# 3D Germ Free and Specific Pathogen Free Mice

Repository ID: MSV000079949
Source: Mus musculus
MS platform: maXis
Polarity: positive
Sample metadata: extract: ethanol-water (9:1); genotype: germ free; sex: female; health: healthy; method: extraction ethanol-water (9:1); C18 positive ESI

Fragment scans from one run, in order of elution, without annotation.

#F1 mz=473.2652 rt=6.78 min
83.0758:11 | 85.1062:13 | 111.1224:11 | 120.9771:14 | 131.0834:10 | 137.0532:13 | 140.9953:12 | 177.0007:12 | 184.0831:14 | 195.0078:22 |
249.1883:10 | 251.1656:12 | 313.2756:85 | 314.2794:11 | 394.0848:11 | 415.2188:21 | 433.2332:100 | 457.1302:12

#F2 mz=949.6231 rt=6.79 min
104.1095:6 | 184.0753:4 | 496.3391:100 | 497.3439:23 | 498.3438:9 | 518.3174:10

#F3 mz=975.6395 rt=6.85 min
53.0087:5 | 104.1126:11 | 184.0750:6 | 262.1132:6 | 302.1407:5 | 342.3398:5 | 459.2444:7 | 494.2122:6 | 496.3383:100 | 496.4023:5 |
497.3409:26 | 498.3468:8 | 518.3191:32 | 519.3229:7 | 547.3843:6 | 560.3166:5 | 568.3327:6 | 941.4971:5

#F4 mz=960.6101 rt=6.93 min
308.2954:6 | 339.2882:33 | 340.2931:6 | 419.2536:7 | 462.2956:16 | 463.3004:9 | 480.3047:100 | 481.3091:34 | 482.2547:5 | 482.3121:8 |
522.3582:6 | 524.2678:5

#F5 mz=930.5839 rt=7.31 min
145.0437:13 | 184.0779:12 | 217.0692:14 | 257.1205:14 | 337.2826:14 | 339.2910:15 | 341.3047:100 | 341.3703:12 | 342.3083:40 | 398.8269:15 |
408.3548:13 | 482.3200:38 | 483.3293:18 | 497.7238:17 | 504.3154:19 | 542.2538:13 | 623.3290:14 | 767.1757:14

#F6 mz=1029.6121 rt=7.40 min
184.0806:10 | 186.1221:10 | 325.3831:10 | 504.3048:98 | 504.3599:12 | 505.3064:44 | 506.3234:18 | 526.2829:18 | 545.9670:13 | 546.3516:34 |
547.3565:17 | 548.2925:100 | 548.3593:36 | 549.2974:31 | 550.3092:11 | 550.4118:11 | 711.2574:13 | 756.4427:12

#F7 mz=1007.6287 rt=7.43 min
184.0743:6 | 198.0564:5 | 341.3038:27 | 342.3130:9 | 464.3134:23 | 465.3143:11 | 482.3232:100 | 482.3745:7 | 483.3276:34 | 483.3936:9 |
504.3055:28 | 508.3028:8 | 524.3708:39 | 525.3713:15 | 526.2875:42 | 527.2946:17 | 528.2889:6 | 548.3066:8

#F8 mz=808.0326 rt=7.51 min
104.1112:16 | 105.1168:6 | 118.0994:6 | 139.0806:6 | 146.9915:6 | 341.2195:6 | 462.8475:6 | 479.0932:7 | 487.2741:12 | 488.2651:6 |
538.2383:5 | 546.3514:100 | 547.3541:26 | 547.4921:6 | 548.3606:7 | 606.3044:5 | 805.0268:6 | 805.5548:8

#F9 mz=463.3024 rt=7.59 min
95.0852:16 | 113.0039:14 | 121.0689:14 | 139.1161:12 | 140.0748:24 | 162.9193:15 | 195.0990:13 | 218.8774:14 | 220.8493:15 | 231.0919:17 |
254.0544:15 | 263.2451:13 | 294.3185:36 | 327.2083:13 | 341.1748:12 | 369.0558:21 | 399.2645:14 | 463.3017:100

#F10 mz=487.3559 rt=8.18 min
93.0798:11 | 97.0173:11 | 111.0554:11 | 156.0460:14 | 181.0775:9 | 190.9778:10 | 207.1942:11 | 207.2228:9 | 223.0311:12 | 247.2153:9 |
279.0822:13 | 290.2364:12 | 333.2324:9 | 339.2831:11 | 371.3149:9 | 395.3564:9 | 419.2357:10 | 487.3580:100

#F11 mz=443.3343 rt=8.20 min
109.1056:14 | 120.0843:7 | 136.0755:7 | 140.0741:8 | 149.1371:12 | 153.0562:8 | 172.0558:8 | 188.0774:8 | 190.0946:8 | 204.1471:8 |
207.1030:8 | 210.1463:15 | 231.1036:8 | 251.1631:7 | 270.2473:8 | 302.9748:8 | 384.2467:7 | 443.3335:100

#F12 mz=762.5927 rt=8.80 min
81.0804:14 | 135.1145:10 | 159.1049:13 | 164.9470:10 | 184.0750:100 | 184.1071:14 | 185.0782:12 | 186.0758:13 | 266.8782:12 | 293.1625:12 |
294.2220:11 | 295.1399:11 | 385.2594:12 | 421.2972:11 | 433.3616:10 | 435.3170:10 | 449.2712:16 | 473.1760:10

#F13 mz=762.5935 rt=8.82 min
80.8927:9 | 86.1011:22 | 126.0060:10 | 132.8575:11 | 158.0763:9 | 183.9428:10 | 184.0754:100 | 185.0766:13 | 194.0862:11 | 238.9469:10 |
259.2314:10 | 359.1436:11 | 362.2771:11 | 373.1327:11 | 417.2071:11 | 489.1348:10 | 522.3314:10 | 661.6031:10

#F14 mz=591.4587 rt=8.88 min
111.0576:8 | 123.0538:8 | 124.9619:10 | 164.9294:14 | 184.0745:8 | 207.0656:8 | 238.1060:8 | 280.1522:8 | 284.2667:10 | 293.2082:16 |
321.2470:11 | 334.2713:8 | 337.2325:8 | 353.2688:8 | 366.2382:8 | 462.4029:8 | 573.5584:8 | 591.4608:100

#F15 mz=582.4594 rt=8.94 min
135.0758:14 | 140.0790:12 | 181.0567:14 | 184.0752:30 | 227.0993:11 | 245.0736:13 | 252.7127:12 | 255.2280:12 | 283.2641:100 | 284.2652:19 |
286.2314:12 | 298.1608:11 | 301.1580:11 | 307.2067:11 | 315.1216:12 | 326.3279:14 | 331.2153:12 | 410.3748:12

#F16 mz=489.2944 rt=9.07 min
123.0472:13 | 125.0774:13 | 149.0028:29 | 155.9644:14 | 176.9904:18 | 198.8676:13 | 241.0813:16 | 280.1859:13 | 305.1443:13 | 315.1526:13 |
334.2676:13 | 341.3014:24 | 342.3169:22 | 477.3283:18 | 487.1456:14 | 487.2422:14 | 487.3127:18 | 489.2929:100

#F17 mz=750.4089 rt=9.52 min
135.0067:13 | 147.0853:13 | 182.0264:15 | 184.0701:19 | 251.1764:15 | 291.2289:13 | 295.1278:13 | 361.3070:13 | 395.3264:13 | 551.5715:15 |
607.5630:20 | 608.5712:14 | 651.4838:14 | 689.8161:14 | 709.3784:100 | 710.3804:22 | 711.3819:43 | 733.4479:13

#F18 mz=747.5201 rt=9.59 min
86.1032:13 | 97.1017:11 | 123.1157:11 | 133.0891:12 | 184.0738:37 | 184.9880:12 | 248.1481:16 | 287.8376:11 | 329.0840:11 | 405.1468:11 |
441.2862:12 | 537.3954:11 | 708.0185:13 | 709.3811:100 | 710.3928:31 | 711.3767:19 | 729.3715:13 | 747.5201:22

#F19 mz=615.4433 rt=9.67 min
81.0753:8 | 122.9922:7 | 166.1317:9 | 184.8881:7 | 188.9290:8 | 249.0382:8 | 291.2328:7 | 311.3184:9 | 313.0499:7 | 313.3015:11 |
332.1925:8 | 356.0695:8 | 362.3044:7 | 391.3344:8 | 405.3003:8 | 523.2972:7 | 577.7276:9 | 615.4456:100

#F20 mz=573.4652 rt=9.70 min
161.9944:10 | 173.0691:13 | 193.0966:13 | 220.0906:11 | 247.1034:11 | 253.1014:11 | 303.1862:10 | 319.1499:11 | 350.2385:11 | 363.2511:11 |
406.3536:11 | 407.2678:11 | 487.3836:12 | 529.1240:10 | 529.3298:11 | 531.2295:11 | 571.3376:12 | 571.4178:100

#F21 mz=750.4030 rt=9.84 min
117.0970:15 | 143.0182:12 | 164.1058:11 | 184.0739:16 | 192.0011:11 | 250.1400:12 | 329.1771:12 | 385.2872:10 | 387.2953:10 | 512.4025:11 |
537.3884:16 | 607.5656:11 | 613.8506:11 | 709.3790:100 | 710.3810:71 | 711.3716:74 | 712.3787:23 | 713.3852:14

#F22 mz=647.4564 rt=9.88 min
87.1036:15 | 109.0866:21 | 132.1051:72 | 148.9838:16 | 166.0978:17 | 199.1420:19 | 230.2184:17 | 264.2669:23 | 292.1220:16 | 307.1925:16 |
403.2406:25 | 435.3170:15 | 441.2933:24 | 442.3042:20 | 457.3463:15 | 586.4042:17 | 645.4636:18 | 647.4540:100

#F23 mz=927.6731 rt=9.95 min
127.0438:5 | 210.1004:5 | 337.2660:7 | 371.1282:6 | 408.2030:4 | 413.2680:16 | 416.3723:4 | 437.2244:4 | 479.2421:5 | 537.1500:5 |
537.3962:100 | 538.3964:40 | 538.4724:4 | 538.8899:5 | 539.3991:21 | 540.4065:4 | 542.3054:5 | 923.0325:4

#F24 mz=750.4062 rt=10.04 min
93.0721:4 | 124.0922:5 | 175.1485:4 | 184.0749:10 | 231.1063:5 | 332.1700:4 | 417.0813:4 | 537.3869:5 | 613.3335:4 | 709.3795:100 |
710.3090:5 | 710.3812:53 | 710.4592:7 | 711.3787:45 | 712.3814:24 | 746.8417:6 | 747.5627:4 | 747.8399:5

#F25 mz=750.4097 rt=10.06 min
184.0752:7 | 709.3824:100 | 710.3861:42 | 711.3818:54 | 712.3849:15 | 713.3878:5

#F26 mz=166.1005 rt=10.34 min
81.0468:18 | 83.0667:17 | 95.0658:18 | 107.0627:12 | 122.0748:14 | 123.0942:11 | 124.0923:100 | 124.9688:13 | 125.0777:17 | 125.0933:39 |
132.0687:16 | 150.0782:13 | 150.1050:14

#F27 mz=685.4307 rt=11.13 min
97.0719:15 | 168.9766:13 | 169.0593:16 | 209.0863:15 | 221.0016:15 | 224.1719:15 | 243.1280:16 | 343.2142:12 | 401.2904:12 | 407.1092:13 |
437.8873:12 | 445.0754:15 | 457.2308:13 | 483.2733:13 | 497.2370:14 | 513.1438:12 | 683.4286:14 | 685.4344:100

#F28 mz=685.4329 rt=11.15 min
87.0517:11 | 148.9814:12 | 259.1640:12 | 275.1475:12 | 301.1797:11 | 329.1428:12 | 349.2261:12 | 370.1893:12 | 452.3481:14 | 457.2317:11 |
496.2765:13 | 506.1576:11 | 552.3112:15 | 608.3904:11 | 682.2942:11 | 682.5718:11 | 683.8268:11 | 685.4296:100

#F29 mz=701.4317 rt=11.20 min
181.0940:17 | 205.1198:14 | 223.1089:15 | 226.1237:13 | 244.1625:16 | 245.0797:13 | 297.0977:15 | 298.9645:15 | 305.1832:14 | 314.9275:18 |
320.8640:21 | 322.1578:14 | 375.0061:14 | 399.2126:14 | 533.4127:22 | 699.6495:14 | 699.7126:16 | 701.4315:100

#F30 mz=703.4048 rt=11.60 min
133.0863:19 | 149.0902:20 | 169.0384:19 | 211.1723:18 | 231.1477:19 | 233.1527:19 | 243.9405:18 | 271.1158:18 | 322.2128:19 | 337.2639:19 |
443.0643:19 | 464.5020:23 | 565.3448:18 | 671.3734:100 | 672.3758:23 | 701.4333:24 | 701.5411:21 | 703.4089:27

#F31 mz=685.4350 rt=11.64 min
139.1464:10 | 162.9977:9 | 210.8933:10 | 231.0854:9 | 232.9765:10 | 271.1467:11 | 273.1043:11 | 283.1118:9 | 286.0998:13 | 327.1430:9 |
334.1625:10 | 343.2939:10 | 345.0086:10 | 393.0757:11 | 527.3553:11 | 583.3837:10 | 641.3790:10 | 685.4311:100

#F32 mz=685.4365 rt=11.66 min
113.1160:10 | 135.0034:10 | 135.1013:11 | 148.9832:12 | 149.0161:13 | 233.0755:9 | 239.0880:11 | 313.1559:11 | 357.1512:11 | 369.1896:12 |
375.0334:11 | 392.0880:11 | 399.2130:10 | 434.3781:11 | 442.4987:11 | 450.9519:10 | 483.4687:12 | 685.4373:100

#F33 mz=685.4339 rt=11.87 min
155.1929:15 | 167.0343:16 | 202.1097:14 | 206.9852:17 | 297.1858:18 | 311.2895:14 | 315.1902:25 | 329.2057:15 | 361.7739:14 | 501.3838:13 |
506.0639:15 | 553.3677:13 | 578.4190:14 | 605.9318:15 | 608.4053:16 | 638.5717:13 | 675.1168:14 | 685.4362:100

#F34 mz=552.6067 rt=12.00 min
77.8787:10 | 89.0634:13 | 162.9972:10 | 254.2877:47 | 259.1387:14 | 287.1562:12 | 290.1383:12 | 299.1976:10 | 329.1628:10 | 387.1781:10 |
415.1190:11 | 464.5140:20 | 481.2711:10 | 490.4857:10 | 508.5851:14 | 517.0660:12 | 528.1722:11 | 550.6260:100

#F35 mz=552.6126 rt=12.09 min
74.9948:13 | 123.0637:14 | 177.0839:12 | 179.1851:14 | 254.2854:18 | 282.3189:58 | 283.3149:13 | 285.1313:14 | 303.1399:12 | 310.3710:13 |
341.1492:14 | 431.0562:13 | 533.6598:19 | 549.3562:13 | 550.2914:14 | 550.4966:13 | 550.6281:100 | 550.7018:13

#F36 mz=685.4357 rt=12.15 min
123.0432:15 | 125.1401:14 | 185.1614:14 | 217.0463:15 | 277.0612:13 | 281.1193:12 | 308.2052:12 | 334.2760:13 | 342.9854:14 | 382.9822:12 |
458.1482:14 | 478.2337:15 | 514.2736:12 | 520.2594:13 | 622.5367:12 | 640.6005:12 | 683.5770:15 | 685.4346:100

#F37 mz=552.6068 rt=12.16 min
107.9803:13 | 160.0197:12 | 176.0685:13 | 182.9743:15 | 202.2095:12 | 254.2844:42 | 269.3011:16 | 282.3164:40 | 310.2396:16 | 331.1649:13 |
349.2007:24 | 351.2143:13 | 397.1663:14 | 407.3766:15 | 497.5388:12 | 521.5751:14 | 550.6309:100 | 552.6028:14

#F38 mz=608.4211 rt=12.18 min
91.9845:13 | 148.9820:12 | 177.0113:12 | 194.0952:13 | 274.8915:13 | 282.3149:100 | 288.9485:11 | 289.1986:13 | 333.2843:13 | 345.2050:14 |
359.2165:12 | 420.3979:13 | 453.2764:13 | 520.5806:17 | 605.4232:16 | 605.5134:16 | 606.4164:14 | 608.4222:73

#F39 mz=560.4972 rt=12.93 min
90.9820:14 | 103.0157:20 | 152.1101:16 | 267.2740:15 | 269.1752:14 | 286.7342:16 | 305.1361:14 | 313.0657:15 | 319.0557:14 | 319.2545:14 |
321.8811:15 | 329.2048:14 | 335.1136:18 | 385.2585:14 | 447.0945:17 | 469.4119:15 | 557.4836:25 | 560.4965:100

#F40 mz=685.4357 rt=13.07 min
89.0664:14 | 117.0960:16 | 124.0880:15 | 176.0655:12 | 192.0345:19 | 199.1229:17 | 241.0445:13 | 241.0784:13 | 242.9462:12 | 269.2614:13 |
322.1860:12 | 357.2293:13 | 373.3024:15 | 435.2062:14 | 472.3345:13 | 483.2361:13 | 609.3859:13 | 685.4352:100

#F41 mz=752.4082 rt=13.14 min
86.0996:13 | 132.0139:14 | 216.9232:15 | 218.9510:15 | 253.9024:13 | 276.8859:13 | 284.9564:16 | 287.1616:13 | 291.2475:13 | 318.0858:12 |
363.9262:14 | 693.3431:15 | 694.5068:13 | 709.3788:100 | 710.3811:52 | 711.3870:74 | 712.3824:41 | 713.3801:22

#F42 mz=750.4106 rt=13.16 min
106.9575:13 | 122.9289:12 | 133.0853:11 | 216.9260:19 | 218.9169:12 | 224.0192:21 | 226.9536:20 | 322.9480:10 | 335.7540:11 | 342.9753:11 |
464.2668:12 | 472.0992:11 | 709.3817:100 | 710.2872:12 | 710.3932:54 | 711.3868:74 | 711.5168:11 | 712.4008:24

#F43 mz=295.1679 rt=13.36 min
64.0767:10 | 115.9661:10 | 118.9260:11 | 124.0812:12 | 131.0629:10 | 145.0771:16 | 170.0745:11 | 197.0776:12 | 213.1136:100 | 214.1154:31 |
218.8504:9 | 225.1648:10 | 237.1141:16 | 237.1468:10 | 238.1075:16 | 240.1285:10 | 253.9555:10 | 270.8945:10
